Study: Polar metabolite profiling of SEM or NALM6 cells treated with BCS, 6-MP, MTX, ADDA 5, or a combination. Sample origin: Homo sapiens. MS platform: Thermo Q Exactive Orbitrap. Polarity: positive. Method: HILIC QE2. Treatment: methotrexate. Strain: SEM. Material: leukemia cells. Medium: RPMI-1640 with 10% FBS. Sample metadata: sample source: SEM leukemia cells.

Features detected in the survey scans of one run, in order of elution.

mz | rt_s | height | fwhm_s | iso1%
322.113 | 534 | 2.4e5 | 15 | -
297.070 | 534 | 2.2e5 | 18 | -
213.048 | 534 | 2.0e5 | 21 | -
113.035 | 535 | 5.4e5 | 25 | -
309.129 | 535 | 2.7e5 | 19 | -
284.077 | 535 | 1.9e5 | 19 | -
315.069 | 535 | 1.5e5 | 22 | -
164.091 | 535 | 1.5e5 | 21 | -
90.055 | 537 | 1.5e6 | 13 | -
386.119 | 537 | 1.1e6 | 18 | -
293.087 | 537 | 7.5e5 | 31 | -
157.061 | 537 | 7.1e5 | 50 | -
380.082 | 537 | 4.1e5 | 16 | -
428.093 | 537 | 3.6e5 | 16 | -
248.096 | 537 | 2.5e5 | 13 | -
345.092 | 537 | 2.5e5 | 13 | -
357.092 | 537 | 1.7e5 | 16 | -
352.087 | 537 | 1.7e5 | 7 | -
429.125 | 538 | 5.2e5 | 23 | -
119.045 | 538 | 4.8e5 | 13 | -
405.209 | 538 | 3.2e5 | 13 | -
343.076 | 538 | 2.8e5 | 42 | -
194.052 | 538 | 2.1e5 | 13 | -
426.112 | 538 | 1.7e5 | 16 | -
156.049 | 538 | 1.7e5 | 10 | -
394.145 | 538 | 1.6e5 | 25 | -
152.082 | 538 | 1.5e5 | 12 | -
323.095 | 540 | 1.6e6 | 15 | -
207.098 | 540 | 1.5e6 | 13 | -
223.093 | 540 | 1.3e6 | 15 | -
173.056 | 540 | 1.2e6 | 22 | -
408.113 | 540 | 1.0e6 | 47 | -
212.103 | 540 | 8.3e5 | 19 | -
419.081 | 540 | 6.5e5 | 22 | -
407.129 | 540 | 5.7e5 | 18 | -
379.098 | 540 | 3.7e5 | 22 | -
273.119 | 540 | 3.6e5 | 16 | -
383.012 | 540 | 3.0e5 | 12 | -
414.114 | 540 | 2.1e5 | 19 | -
391.098 | 541 | 1.1e6 | 12 | 17
248.035 | 541 | 5.5e5 | 9 | -
353.119 | 541 | 4.2e5 | 21 | -
267.118 | 541 | 3.9e5 | 22 | -
582.989 | 541 | 3.8e5 | 16 | -
72.081 | 541 | 3.0e5 | 13 | -
379.086 | 541 | 2.4e5 | 15 | -
410.118 | 541 | 1.9e5 | 15 | -
391.134 | 541 | 1.8e5 | 13 | -
180.087 | 541 | 1.6e5 | 18 | -
229.130 | 543 | 5.0e5 | 18 | -
339.108 | 543 | 4.5e5 | 7 | -
123.040 | 543 | 3.2e5 | 32 | -
455.090 | 543 | 1.9e5 | 10 | -
438.060 | 543 | 1.7e5 | 12 | -
73.789 | 544 | 3.0e5 | 9 | -
318.093 | 544 | 2.5e5 | 22 | -
355.068 | 546 | 4.0e5 | 34 | -
332.562 | 546 | 2.7e5 | 12 | -
136.062 | 547 | 6.7e5 | 18 | -
420.332 | 547 | 4.8e5 | 270 | -
686.097 | 547 | 2.9e5 | 10 | -
189.196 | 547 | 1.8e5 | 18 | -
163.112 | 547 | 1.5e5 | 7 | -
73.790 | 549 | 5.7e5 | 10 | -
542.068 | 549 | 2.6e5 | 12 | -
180.113 | 549 | 2.4e5 | 31 | -
460.204 | 549 | 2.0e5 | 25 | -
151.087 | 549 | 1.9e5 | 22 | -
419.129 | 549 | 1.8e5 | 13 | -
236.076 | 550 | 9.4e5 | 10 | -
437.092 | 550 | 7.8e5 | 19 | -
412.098 | 550 | 7.1e5 | 15 | -
314.134 | 550 | 4.8e5 | 37 | -
281.061 | 550 | 3.2e5 | 12 | -
428.036 | 550 | 3.2e5 | 10 | -
541.142 | 550 | 3.1e5 | 29 | -
351.103 | 550 | 2.7e5 | 41 | -
253.104 | 550 | 2.6e5 | 83 | -
848.133 | 550 | 2.2e5 | 7 | -
399.250 | 550 | 2.1e5 | 10 | -
213.160 | 550 | 2.0e5 | 57 | -
201.051 | 552 | 1.8e6 | 13 | -
171.138 | 552 | 1.1e6 | 439 | 10
123.055 | 552 | 1.1e6 | 19 | -
110.027 | 552 | 2.5e5 | 10 | -
121.069 | 552 | 2.2e5 | 9 | -
232.075 | 552 | 1.9e5 | 12 | -
131.047 | 553 | 1.3e6 | 9 | -
130.065 | 553 | 4.5e5 | 12 | -
147.095 | 553 | 3.5e5 | 15 | -
75.031 | 553 | 2.4e5 | 10 | -
250.105 | 553 | 1.8e5 | 13 | -
219.061 | 555 | 1.1e6 | 16 | -
183.040 | 555 | 8.9e5 | 18 | -
129.066 | 555 | 7.4e5 | 19 | -
85.052 | 555 | 4.6e5 | 9 | -
153.030 | 555 | 3.8e5 | 12 | -
222.061 | 555 | 3.4e5 | 22 | -
269.106 | 555 | 2.4e5 | 34 | -
159.113 | 555 | 2.2e5 | 626 | -
306.264 | 555 | 2.0e5 | 25 | -
438.096 | 555 | 1.8e5 | 12 | -
433.331 | 555 | 1.5e5 | 41 | -
136.112 | 556 | 2.5e5 | 67 | -
209.077 | 557 | 1.6e6 | 18 | -
243.097 | 557 | 7.3e5 | 26 | -
225.087 | 557 | 2.5e5 | 13 | -
116.034 | 559 | 6.7e5 | 7 | -
463.119 | 559 | 4.6e5 | 25 | -
112.039 | 559 | 4.4e5 | 20 | -
531.157 | 559 | 3.6e5 | 25 | -
626.978 | 559 | 2.9e5 | 19 | -
80.049 | 559 | 2.4e5 | 16 | -
446.104 | 559 | 2.3e5 | 23 | -
706.127 | 559 | 1.7e5 | 12 | -
375.040 | 560 | 7.4e5 | 25 | -
350.119 | 560 | 4.6e5 | 29 | -
147.090 | 560 | 3.0e5 | 18 | -
255.017 | 560 | 3.0e5 | 9 | -
456.058 | 560 | 2.5e5 | 28 | -
363.114 | 562 | 1.4e6 | 16 | -
394.145 | 562 | 5.3e5 | 18 | -
473.119 | 562 | 4.1e5 | 12 | -
144.982 | 562 | 3.8e5 | 48 | -
296.051 | 562 | 3.8e5 | 16 | -
344.097 | 562 | 3.7e5 | 40 | -
451.119 | 562 | 3.5e5 | 47 | -
237.006 | 562 | 3.4e5 | 15 | -
416.067 | 562 | 3.4e5 | 23 | -
95.013 | 563 | 1.1e6 | 19 | -
267.061 | 563 | 9.7e5 | 12 | -
344.072 | 563 | 6.8e5 | 16 | -
318.081 | 563 | 5.1e5 | 18 | -
517.130 | 563 | 4.9e5 | 19 | -
368.082 | 563 | 3.1e5 | 19 | -
332.061 | 563 | 3.1e5 | 15 | -
202.082 | 563 | 2.6e5 | 25 | -
111.008 | 563 | 2.0e5 | 31 | -
285.119 | 563 | 2.0e5 | 25 | -
430.063 | 563 | 2.0e5 | 9 | -
426.123 | 563 | 1.5e5 | 23 | -
129.018 | 565 | 1.2e6 | 19 | -
360.060 | 565 | 1.1e6 | 20 | -
311.050 | 565 | 1.0e6 | 12 | -
381.113 | 565 | 9.0e5 | 25 | -
74.024 | 565 | 9.0e5 | 12 | -
493.111 | 565 | 6.5e5 | 12 | -
421.107 | 565 | 5.9e5 | 34 | -
134.058 | 565 | 5.6e5 | 10 | -
365.082 | 565 | 5.4e5 | 19 | -
234.061 | 565 | 4.4e5 | 40 | -
113.023 | 565 | 3.9e5 | 26 | -
551.073 | 565 | 3.8e5 | 19 | -
365.104 | 565 | 3.8e5 | 13 | -
199.071 | 565 | 3.1e5 | 13 | -
384.042 | 565 | 2.9e5 | 19 | -
337.087 | 565 | 2.8e5 | 23 | -
223.071 | 565 | 2.6e5 | 20 | -
434.112 | 565 | 2.4e5 | 35 | -
334.076 | 565 | 2.4e5 | 18 | -
342.102 | 565 | 2.3e5 | 15 | -
146.980 | 565 | 2.0e5 | 12 | -
151.050 | 565 | 1.9e5 | 12 | -
182.045 | 565 | 1.6e5 | 13 | -
272.087 | 566 | 1.4e6 | 13 | -
197.056 | 566 | 1.3e6 | 15 | -
157.061 | 566 | 1.0e6 | 15 | -
334.124 | 566 | 9.2e5 | 15 | -
199.021 | 566 | 7.8e5 | 16 | -
378.083 | 566 | 7.2e5 | 25 | -
209.056 | 566 | 6.7e5 | 12 | -
248.124 | 566 | 6.0e5 | 23 | -
361.182 | 566 | 5.7e5 | 13 | -
262.103 | 566 | 4.5e5 | 16 | -
285.071 | 566 | 3.9e5 | 15 | -
434.092 | 566 | 3.8e5 | 26 | -
360.140 | 566 | 3.6e5 | 22 | -
163.050 | 566 | 3.5e5 | 12 | -
160.061 | 566 | 3.4e5 | 19 | -
460.120 | 566 | 3.2e5 | 19 | -
348.103 | 566 | 3.0e5 | 23 | -
276.998 | 566 | 2.6e5 | 12 | -
472.119 | 566 | 2.6e5 | 13 | -
187.024 | 566 | 2.4e5 | 9 | -
164.085 | 566 | 2.2e5 | 12 | -
399.012 | 566 | 2.1e5 | 12 | -
396.113 | 566 | 1.7e5 | 12 | -
88.039 | 568 | 1.2e6 | 12 | -
265.103 | 568 | 1.2e6 | 28 | -
136.060 | 568 | 8.7e5 | 10 | -
248.076 | 568 | 7.0e5 | 18 | -
429.059 | 568 | 6.9e5 | 13 | -
320.108 | 568 | 6.9e5 | 20 | -
90.055 | 568 | 6.2e5 | 13 | -
146.045 | 568 | 4.7e5 | 19 | -
377.118 | 568 | 4.3e5 | 28 | -
264.084 | 568 | 4.3e5 | 12 | -
170.045 | 568 | 4.2e5 | 15 | -
452.103 | 568 | 3.8e5 | 13 | -
400.098 | 568 | 3.7e5 | 12 | -
346.088 | 568 | 3.2e5 | 18 | -
312.092 | 568 | 3.2e5 | 22 | -
308.097 | 568 | 3.1e5 | 18 | -
165.066 | 568 | 3.0e5 | 16 | -
474.082 | 568 | 2.9e5 | 25 | -
320.061 | 568 | 2.9e5 | 16 | -
204.070 | 568 | 2.9e5 | 9 | -
312.082 | 568 | 2.8e5 | 25 | -
393.114 | 568 | 2.8e5 | 18 | -
385.069 | 568 | 2.6e5 | 6 | -
304.113 | 568 | 2.6e5 | 12 | -
363.103 | 568 | 2.4e5 | 28 | -
450.135 | 568 | 2.4e5 | 22 | -
309.092 | 568 | 2.3e5 | 12 | -
377.085 | 568 | 2.2e5 | 22 | -
646.171 | 568 | 2.1e5 | 10 | -
272.076 | 568 | 2.0e5 | 13 | -
376.087 | 568 | 1.8e5 | 16 | -
559.151 | 568 | 1.7e5 | 15 | -
395.129 | 568 | 1.7e5 | 12 | -
113.035 | 568 | 1.6e5 | 10 | -
166.071 | 569 | 1.7e6 | 15 | -
364.124 | 569 | 1.5e6 | 18 | 13
364.098 | 569 | 1.3e6 | 10 | -
210.061 | 569 | 1.2e6 | 13 | -
295.113 | 569 | 1.0e6 | 19 | -
361.085 | 569 | 9.8e5 | 12 | -
190.071 | 569 | 9.7e5 | 12 | -
433.108 | 569 | 9.5e5 | 40 | -
351.043 | 569 | 9.2e5 | 13 | -
289.103 | 569 | 8.5e5 | 76 | -
393.102 | 569 | 8.2e5 | 15 | -
448.120 | 569 | 8.1e5 | 16 | -
155.045 | 569 | 6.9e5 | 13 | -
86.060 | 569 | 6.7e5 | 12 | -
537.042 | 569 | 6.1e5 | 16 | -
382.042 | 569 | 5.5e5 | 16 | -
306.082 | 569 | 5.5e5 | 18 | -
87.044 | 569 | 5.4e5 | 12 | -
404.129 | 569 | 5.3e5 | 18 | -
177.087 | 569 | 4.9e5 | 19 | -
432.125 | 569 | 4.7e5 | 19 | -
134.045 | 569 | 4.3e5 | 7 | -
213.051 | 569 | 4.3e5 | 10 | -
447.105 | 569 | 4.3e5 | 12 | -
206.066 | 569 | 4.3e5 | 16 | -
204.044 | 569 | 4.1e5 | 19 | -
301.053 | 569 | 3.8e5 | 7 | -
214.082 | 569 | 3.7e5 | 13 | -
345.043 | 569 | 3.4e5 | 7 | -
124.063 | 569 | 3.3e5 | 16 | -
419.093 | 569 | 3.2e5 | 31 | -
366.102 | 569 | 3.1e5 | 15 | -
318.092 | 569 | 3.0e5 | 12 | -
171.029 | 569 | 2.9e5 | 7 | -
230.027 | 569 | 2.6e5 | 7 | -
216.050 | 569 | 2.5e5 | 16 | -
252.071 | 569 | 2.4e5 | 9 | -
243.061 | 569 | 2.2e5 | 13 | -
330.093 | 569 | 2.2e5 | 19 | -
189.196 | 569 | 2.2e5 | 13 | -
228.098 | 569 | 2.1e5 | 12 | -
119.090 | 569 | 2.1e5 | 37 | -
189.051 | 569 | 2.1e5 | 15 | -
348.092 | 569 | 2.0e5 | 35 | -
420.124 | 569 | 2.0e5 | 10 | -
317.048 | 569 | 1.9e5 | 9 | -
328.102 | 569 | 1.8e5 | 10 | -
274.055 | 569 | 1.7e5 | 10 | -
462.135 | 569 | 1.6e5 | 15 | -
247.129 | 569 | 1.6e5 | 10 | -
239.066 | 571 | 1.5e6 | 12 | -
231.061 | 571 | 1.4e6 | 7 | -
224.076 | 571 | 1.1e6 | 10 | -
296.097 | 571 | 1.0e6 | 13 | -
172.060 | 571 | 9.9e5 | 10 | -
221.077 | 571 | 8.6e5 | 13 | -
246.108 | 571 | 8.5e5 | 13 | -
178.071 | 571 | 8.2e5 | 10 | -
181.097 | 571 | 7.7e5 | 25 | -
316.065 | 571 | 7.3e5 | 13 | -
340.087 | 571 | 6.3e5 | 32 | -
324.092 | 571 | 5.5e5 | 15 | -
249.071 | 571 | 5.4e5 | 10 | -
323.108 | 571 | 5.3e5 | 18 | -
346.113 | 571 | 4.7e5 | 19 | -
127.039 | 571 | 4.2e5 | 13 | -
136.022 | 571 | 3.9e5 | 705 | -
352.087 | 571 | 3.7e5 | 16 | -
365.118 | 571 | 3.5e5 | 13 | -
164.055 | 571 | 3.5e5 | 12 | -
222.097 | 571 | 3.5e5 | 23 | -
203.114 | 571 | 3.5e5 | 13 | -
101.060 | 571 | 3.3e5 | 12 | -
301.066 | 571 | 3.3e5 | 18 | -
413.064 | 571 | 2.8e5 | 9 | -
302.050 | 571 | 2.5e5 | 13 | -
155.034 | 571 | 2.5e5 | 13 | -
360.092 | 571 | 2.5e5 | 13 | -
328.077 | 571 | 2.3e5 | 7 | -
269.076 | 571 | 2.3e5 | 15 | -
157.080 | 571 | 2.2e5 | 20 | -
380.118 | 571 | 2.1e5 | 16 | -
331.113 | 571 | 1.9e5 | 23 | -
197.045 | 571 | 1.9e5 | 9 | -
124.039 | 571 | 1.9e5 | 18 | -
362.070 | 571 | 1.7e5 | 12 | -
244.093 | 571 | 1.5e5 | 12 | -
391.098 | 572 | 1.7e6 | 12 | 21
195.077 | 572 | 4.8e5 | 15 | -
390.102 | 572 | 2.5e5 | 18 | -
100.076 | 572 | 2.3e5 | 18 | -
422.140 | 572 | 2.1e5 | 15 | -
276.118 | 572 | 2.0e5 | 18 | -
424.108 | 572 | 1.8e5 | 31 | -
190.050 | 572 | 1.6e5 | 18 | -
252.107 | 573 | 1.3e6 | 10 | -
100.112 | 573 | 5.8e5 | 114 | -
508.110 | 573 | 5.4e5 | 9 | -
181.061 | 573 | 3.8e5 | 23 | -
369.053 | 573 | 2.8e5 | 7 | -
239.139 | 573 | 2.3e5 | 15 | -
202.119 | 573 | 2.0e5 | 9 | -
375.091 | 573 | 1.8e5 | 13 | -
74.060 | 573 | 1.7e5 | 38 | -
338.119 | 575 | 1.1e6 | 12 | -
355.068 | 575 | 5.1e5 | 9 | -
547.152 | 575 | 4.7e5 | 15 | -
509.161 | 575 | 2.7e5 | 9 | -
232.093 | 576 | 8.7e5 | 16 | -
130.046 | 576 | 7.0e5 | 12 | -
270.108 | 576 | 2.0e5 | 13 | -
198.051 | 578 | 6.8e5 | 13 | -
85.028 | 578 | 6.6e5 | 16 | -
96.044 | 578 | 5.3e5 | 25 | -
317.083 | 578 | 2.3e5 | 7 | -
148.054 | 579 | 1.8e6 | 15 | -
148.065 | 579 | 1.7e6 | 12 | -
136.064 | 579 | 1.2e6 | 12 | -
131.034 | 579 | 1.1e6 | 15 | -
199.181 | 579 | 9.8e5 | 705 | -
76.039 | 579 | 6.8e5 | 13 | -
148.068 | 579 | 5.8e5 | 13 | -
265.111 | 579 | 4.8e5 | 34 | -
148.012 | 579 | 3.3e5 | 13 | -
80.973 | 579 | 2.3e5 | 7 | -
584.146 | 579 | 2.1e5 | 29 | -
538.135 | 579 | 2.1e5 | 6 | -
107.065 | 579 | 2.1e5 | 7 | -
98.984 | 581 | 1.4e6 | 7 | -
216.063 | 581 | 9.2e5 | 13 | -
148.050 | 581 | 3.9e5 | 15 | -
488.150 | 581 | 2.4e5 | 15 | -
242.085 | 581 | 1.8e5 | 12 | -
71.072 | 581 | 1.8e5 | 7 | -
516.150 | 581 | 1.7e5 | 32 | -
184.062 | 582 | 1.6e6 | 18 | -
110.057 | 582 | 8.7e5 | 13 | -
184.057 | 582 | 8.4e5 | 7 | -
71.073 | 582 | 4.3e5 | 6 | -
222.029 | 582 | 3.9e5 | 18 | -
240.108 | 582 | 2.9e5 | 13 | -
146.165 | 582 | 2.6e5 | 83 | -
89.055 | 582 | 2.4e5 | 15 | -
163.133 | 582 | 2.4e5 | 12 | -
80.049 | 582 | 2.3e5 | 13 | -
144.066 | 584 | 1.6e6 | 28 | -
237.108 | 584 | 1.3e6 | 22 | -
389.121 | 584 | 6.2e5 | 13 | -
604.060 | 584 | 2.7e5 | 7 | -
86.096 | 585 | 9.6e5 | 22 | -
368.082 | 585 | 4.7e5 | 13 | -
166.026 | 585 | 4.5e5 | 23 | -
550.206 | 585 | 2.8e5 | 7 | -
122.071 | 585 | 2.4e5 | 28 | -
117.102 | 585 | 1.8e5 | 20 | -
427.106 | 587 | 5.2e5 | 13 | -
80.973 | 587 | 3.7e5 | 18 | -
179.064 | 587 | 2.6e5 | 58 | -
515.136 | 587 | 2.0e5 | 13 | -
298.096 | 588 | 3.8e5 | 16 | -
395.161 | 588 | 3.2e5 | 15 | -
176.055 | 588 | 3.0e5 | 15 | -
242.126 | 588 | 2.8e5 | 15 | -
190.071 | 588 | 2.5e5 | 60 | -
663.453 | 588 | 1.8e5 | 31 | -
184.092 | 590 | 6.4e5 | 18 | -
179.082 | 590 | 5.9e5 | 50 | -
184.141 | 590 | 5.7e5 | 25 | -
172.153 | 590 | 4.2e5 | 86 | -
187.126 | 590 | 3.8e5 | 168 | -
218.066 | 590 | 3.8e5 | 18 | -
388.135 | 590 | 3.4e5 | 42 | -
187.081 | 590 | 3.2e5 | 22 | -
174.128 | 590 | 3.1e5 | 630 | -
222.097 | 590 | 2.4e5 | 15 | -
439.119 | 590 | 2.3e5 | 35 | -
420.319 | 590 | 1.9e5 | 18 | -
90.055 | 590 | 1.7e5 | 16 | -
306.082 | 590 | 1.7e5 | 9 | -
